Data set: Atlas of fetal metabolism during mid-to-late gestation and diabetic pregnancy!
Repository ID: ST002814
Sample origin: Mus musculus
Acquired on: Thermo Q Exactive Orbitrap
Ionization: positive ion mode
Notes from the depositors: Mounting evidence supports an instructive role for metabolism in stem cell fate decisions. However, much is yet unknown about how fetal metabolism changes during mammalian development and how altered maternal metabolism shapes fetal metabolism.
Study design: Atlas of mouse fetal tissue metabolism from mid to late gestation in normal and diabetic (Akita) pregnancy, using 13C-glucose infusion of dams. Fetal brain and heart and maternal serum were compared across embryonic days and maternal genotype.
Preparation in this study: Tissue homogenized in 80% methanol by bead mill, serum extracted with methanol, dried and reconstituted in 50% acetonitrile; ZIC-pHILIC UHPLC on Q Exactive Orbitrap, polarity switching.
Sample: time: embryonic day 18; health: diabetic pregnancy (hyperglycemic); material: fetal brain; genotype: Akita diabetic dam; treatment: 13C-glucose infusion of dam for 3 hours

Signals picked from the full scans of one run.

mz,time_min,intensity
282.0764,9.74,3.7e4
744.0812,9.74,3.6e4
503.1026,9.74,2.9e4
228.0257,9.74,2.8e4
322.0892,9.74,2.6e4
827.7534,9.74,2.1e4
246.0361,9.74,2.1e4
231.0359,9.74,2.1e4
472.1238,9.74,2.0e4
249.0460,9.74,1.9e4
402.0556,9.74,1.8e4
286.0282,9.74,1.5e4
364.0989,9.74,1.5e4
238.1796,9.74,9.3e3
225.0155,9.79,2.4e5
273.1473,9.79,1.8e5
283.0183,9.79,1.8e5
710.3630,9.79,1.5e5
281.0730,9.79,9.3e4
284.0830,9.79,7.7e4
262.1388,9.79,4.7e4
277.1025,9.79,3.9e4
207.0053,9.79,3.8e4
300.1910,9.79,3.5e4
245.0328,9.79,2.2e4
145.0970,9.79,2.2e4
360.1491,9.79,2.1e4
304.0786,9.79,1.5e4
207.1240,9.79,1.4e4
128.0706,9.79,1.4e4
214.9707,9.79,1.1e4
118.0521,9.79,1.1e4
202.1070,9.79,9.6e3
621.5684,9.85,2.0e5
565.1266,9.85,1.0e5
488.1631,9.85,1.0e5
305.2411,9.85,1.0e5
587.1089,9.85,7.3e4
290.1451,9.85,5.9e4
117.1024,9.85,3.3e4
462.1932,9.85,2.7e4
679.2063,9.85,2.4e4
212.1182,9.85,2.4e4
304.1607,9.85,2.3e4
409.0669,9.85,2.3e4
320.1084,9.85,2.2e4
206.1519,9.85,2.2e4
193.1333,9.85,1.9e4
84.0447,9.85,1.7e4
212.1488,9.85,1.3e4
305.0007,9.85,8.9e3
336.1393,9.90,2.2e5
287.0868,9.90,2.0e5
647.1433,9.90,1.7e5
70.1294,9.90,1.6e5
516.1848,9.90,1.3e5
322.1236,9.90,1.2e5
380.1291,9.90,1.0e5
547.1637,9.90,8.2e4
828.2556,9.90,8.1e4
424.1553,9.90,7.4e4
446.1160,9.90,7.3e4
88.0390,9.90,7.0e4
158.0442,9.90,7.0e4
828.4228,9.90,6.7e4
612.1796,9.90,6.5e4
812.0918,9.90,5.9e4
269.0764,9.90,4.2e4
834.0633,9.90,4.2e4
276.1550,9.90,3.9e4
394.1447,9.90,3.8e4
241.0813,9.90,3.7e4
993.5055,9.90,3.6e4
76.2736,9.90,3.4e4
70.2410,9.90,3.2e4
245.0768,9.90,2.3e4
363.1501,9.90,2.2e4
451.1661,9.90,2.0e4
569.1438,9.90,1.6e4
78.8810,9.90,1.3e4
327.0595,9.90,1.3e4
415.2103,9.90,1.3e4
201.1121,9.90,9.5e3
710.2199,9.95,2.0e5
404.0246,9.95,1.7e5
263.0868,9.95,1.1e5
710.5062,9.95,8.7e4
305.1157,9.95,8.6e4
305.1577,9.95,6.3e4
621.8187,9.95,6.1e4
187.0001,9.95,4.7e4
349.0611,9.95,4.4e4
368.0934,9.95,4.3e4
993.7057,9.95,2.5e4
384.0702,9.95,2.4e4
305.1729,9.95,2.2e4
425.0432,9.95,2.0e4
204.1228,9.95,1.7e4
78.8969,9.95,1.3e4
441.0207,9.95,1.2e4
192.1674,9.95,1.1e4
265.0556,10.01,5.3e4
305.1526,10.01,4.4e4
204.1472,10.01,2.9e4
284.1961,10.01,2.9e4
447.0384,10.01,2.6e4
204.0268,10.01,2.3e4
993.3038,10.01,1.9e4
404.2017,10.01,1.8e4
280.1620,10.01,1.2e4
538.1668,10.07,2.0e5
291.0817,10.07,1.0e5
192.0501,10.07,7.5e4
290.0976,10.07,6.0e4
617.1547,10.07,3.4e4
313.0633,10.07,3.3e4
712.3611,10.07,1.7e4
166.0973,10.07,1.1e4
345.0507,10.13,2.7e4
554.1410,10.13,2.1e4
623.3172,10.13,1.2e4
301.1519,10.17,5.6e4
746.0962,10.17,4.2e4
277.1986,10.17,1.9e4
180.0864,10.17,1.7e4
257.1684,10.17,1.4e4
133.0606,10.17,1.3e4
174.1275,10.17,1.2e4
330.2015,10.17,1.1e4
184.0648,10.17,8.4e3
309.1649,10.23,1.7e5
238.0375,10.23,1.2e5
212.1257,10.23,9.0e4
147.1126,10.23,8.3e4
827.9214,10.23,7.4e4
355.0182,10.23,6.6e4
537.0978,10.23,6.5e4
146.1650,10.23,4.1e4
372.0447,10.23,3.3e4
624.1431,10.23,3.0e4
754.1769,10.23,1.9e4
595.9354,10.23,1.4e4
171.0531,10.23,1.3e4
217.1793,10.23,1.3e4
173.0919,10.23,1.3e4
394.1883,10.23,1.1e4
224.1279,10.23,9.9e3
100.0397,10.23,7.9e3
308.0811,10.28,2.4e5
100.1124,10.28,2.2e5
188.1154,10.28,2.2e5
250.0505,10.28,1.1e5
590.0882,10.28,1.1e5
375.2230,10.28,1.0e5
212.0585,10.28,8.9e4
277.1024,10.28,7.8e4
669.0775,10.28,7.2e4
651.1088,10.28,6.9e4
399.1438,10.28,6.2e4
930.2217,10.28,4.2e4
919.7346,10.28,3.9e4
824.2450,10.28,3.4e4
828.5893,10.28,3.3e4
70.5706,10.28,2.9e4
484.1155,10.28,2.6e4
308.5877,10.28,2.6e4
326.0561,10.28,2.3e4
519.1776,10.28,2.0e4
153.2878,10.28,1.8e4
315.1852,10.28,1.5e4
439.2096,10.28,1.3e4
274.1757,10.28,1.3e4
353.1135,10.28,1.3e4
156.1018,10.28,1.3e4
104.0824,10.28,1.2e4
134.0810,10.28,1.2e4
137.1323,10.28,1.1e4
171.1719,10.28,1.1e4
170.1286,10.28,9.7e3
83.0609,10.28,9.4e3
184.1004,10.28,9.1e3
150.0581,10.28,8.8e3
225.1229,10.28,8.7e3
212.1748,10.34,1.3e5
212.1053,10.34,1.0e5
612.1262,10.34,4.4e4
382.1996,10.34,4.3e4
657.1200,10.34,3.3e4
228.1955,10.34,3.0e4
612.9983,10.34,2.9e4
212.1345,10.34,2.5e4
749.0802,10.34,2.1e4
556.1364,10.34,1.7e4
364.0452,10.34,1.5e4
171.0883,10.34,1.4e4
423.1821,10.34,1.3e4
278.2109,10.34,9.8e3
184.0463,10.34,9.5e3
86.0605,10.39,1.3e5
733.1063,10.39,8.5e4
245.0764,10.39,5.0e4
212.0747,10.39,3.7e4
388.1087,10.39,2.4e4
285.0688,10.39,2.1e4
387.1389,10.39,1.5e4
775.2095,10.39,1.4e4
95.0608,10.39,1.3e4
157.1222,10.39,9.2e3
213.1325,10.39,9.0e3
711.1251,10.45,2.0e5
248.0760,10.45,1.1e5
249.0713,10.45,5.0e4
831.0746,10.45,2.0e4
316.1611,10.45,1.9e4
171.1373,10.45,1.5e4
351.1391,10.45,1.5e4
218.1497,10.45,1.1e4
142.9384,10.51,6.7e4
342.2013,10.51,2.3e4
260.0008,10.51,2.2e4
224.9784,10.51,1.9e4
202.9970,10.51,1.8e4
198.9431,10.51,1.5e4
158.9123,10.51,1.3e4
218.9745,10.51,1.3e4
397.1016,10.51,1.2e4
299.3050,10.51,7.0e3
212.0137,10.56,8.6e4
244.0231,10.56,2.7e4
164.9204,10.56,1.6e4
294.0578,10.56,1.0e4
183.9650,10.56,1.0e4
192.1672,10.56,9.5e3
270.1807,10.56,9.3e3
277.0314,10.56,9.1e3
529.9854,10.56,9.0e3
314.1703,10.56,8.6e3
193.9880,10.56,8.4e3
251.0407,10.56,8.3e3
223.9445,10.56,7.5e3
212.1259,10.62,1.0e5
547.9706,10.62,6.9e4
484.9744,10.62,6.8e4
523.9706,10.62,5.2e4
189.1860,10.62,3.8e4
212.1380,10.62,3.3e4
205.1294,10.62,3.0e4
506.9425,10.62,2.7e4
189.2301,10.62,2.5e4
564.9974,10.62,1.8e4
254.1607,10.62,1.2e4
524.9548,10.62,9.9e3
542.0072,10.62,9.2e3
92.0710,10.62,7.5e3
185.1171,10.62,5.6e3
466.0125,10.68,8.8e4
506.9587,10.68,4.4e4
190.1568,10.68,2.8e4
268.0656,10.68,2.5e4
507.0270,10.68,2.4e4
487.9949,10.68,1.7e4
152.0558,10.68,1.5e4
233.1493,10.68,1.3e4
563.9484,10.68,1.2e4
569.9526,10.68,1.2e4
522.0075,10.68,1.1e4
212.1206,10.68,1.1e4
655.1172,10.68,1.0e4
206.1022,10.68,8.4e3
238.0918,10.68,8.1e3
210.0607,10.73,1.7e5
216.0191,10.73,1.0e5
217.0225,10.73,8.9e4
230.9898,10.73,6.2e4
211.0641,10.73,6.1e4
297.0561,10.73,5.7e4
212.0682,10.73,4.9e4
189.1327,10.73,4.8e4
189.1896,10.73,4.1e4
218.0258,10.73,2.7e4
256.0296,10.73,2.7e4
189.1678,10.73,2.4e4
298.0593,10.73,2.3e4
236.9979,10.73,2.1e4
231.9929,10.73,2.1e4
243.1370,10.73,1.9e4
213.0706,10.73,1.9e4
232.9966,10.73,1.8e4
299.0625,10.73,1.7e4
212.1141,10.73,1.7e4
278.0115,10.73,1.6e4
193.0341,10.73,1.4e4
189.1232,10.73,1.1e4
104.0594,10.73,1.1e4
257.0329,10.73,1.1e4
224.0759,10.73,1.1e4
274.0401,10.73,1.1e4
604.9201,10.73,1.0e4
144.1382,10.73,9.8e3
118.0725,10.73,9.3e3
528.9393,10.73,8.1e3
392.2867,10.73,7.0e3
200.1279,10.73,6.2e3
606.0830,10.79,9.3e4
264.0710,10.79,4.1e4
189.1688,10.79,2.9e4
368.0404,10.79,2.4e4
609.0929,10.79,2.1e4
628.0662,10.79,1.6e4
612.1032,10.79,9.9e3
164.1280,10.79,9.6e3
220.1327,10.79,6.3e3
298.1867,10.85,5.6e4
406.1448,10.85,4.1e4
185.1283,10.85,2.9e4
369.2487,10.91,1.1e5
341.0025,10.91,9.3e4
322.9919,10.91,3.3e4
347.0225,10.91,1.2e4
200.1835,10.91,7.3e3
225.1228,10.91,6.2e3
117.1388,10.91,6.1e3
403.9980,10.91,5.7e3
133.0562,10.96,7.0e4
483.9908,10.96,5.1e4
133.1391,10.96,4.5e4
133.0916,10.96,4.1e4
188.1755,10.96,2.1e4
505.9582,10.96,1.8e4
133.0903,10.96,1.5e4
344.0126,10.96,1.4e4
384.9664,10.96,1.1e4
522.9865,10.96,9.7e3
115.0541,10.96,7.4e3
357.2487,11.02,1.1e5
155.0789,11.02,1.0e5
344.1841,11.02,8.6e4
306.0924,11.02,6.6e4
70.0658,11.02,2.6e4
136.1071,11.02,2.6e4
179.1283,11.02,2.5e4
328.0743,11.02,2.4e4
177.0608,11.02,2.3e4
196.0929,11.02,2.2e4
527.0327,11.02,1.6e4
177.0867,11.02,1.5e4
253.0966,11.02,1.1e4
546.9860,11.02,1.0e4
128.1070,11.02,6.9e3
187.0963,11.02,6.4e3
464.0803,11.08,1.1e5
133.1150,11.08,5.5e4
133.1024,11.08,3.8e4
133.0922,11.08,3.6e4
163.1075,11.08,2.7e4
486.0621,11.08,1.8e4
195.0589,11.08,1.6e4
133.0756,11.08,1.4e4
133.1086,11.08,9.3e3
237.1190,11.08,8.2e3
235.0513,11.08,7.3e3
551.9525,11.08,5.3e3
133.1134,11.14,6.5e4
133.0783,11.14,4.0e4
133.1012,11.14,2.3e4
133.0820,11.14,2.1e4
116.0843,11.14,1.7e4
116.1057,11.14,1.0e4
118.1005,11.14,9.3e3
240.9246,11.14,7.8e3
340.0620,11.14,5.2e3
424.1009,11.19,3.8e4
306.0749,11.19,3.1e4
372.0343,11.19,2.1e4
243.1574,11.19,1.1e4
434.1394,11.19,7.8e3
203.0064,11.25,4.9e4
250.0375,11.25,3.4e4
144.1017,11.25,2.7e4
133.1360,11.25,2.6e4
220.9247,11.25,2.0e4
232.1649,11.25,9.8e3
173.1169,11.25,5.5e3
218.9839,11.32,2.5e4
158.9219,11.32,9.2e3
179.0275,11.32,8.3e3
205.0040,11.32,7.6e3
354.0351,11.32,6.7e3
223.9860,11.32,6.5e3
99.0556,11.32,6.4e3
180.9038,11.32,6.1e3
372.2153,11.37,4.5e4
164.9298,11.37,2.7e4
161.1503,11.37,2.4e4
157.1698,11.37,2.0e4
201.9725,11.37,2.0e4
188.1391,11.37,1.7e4
340.0186,11.37,1.2e4
82.0143,11.37,7.4e3
280.9833,11.37,7.3e3
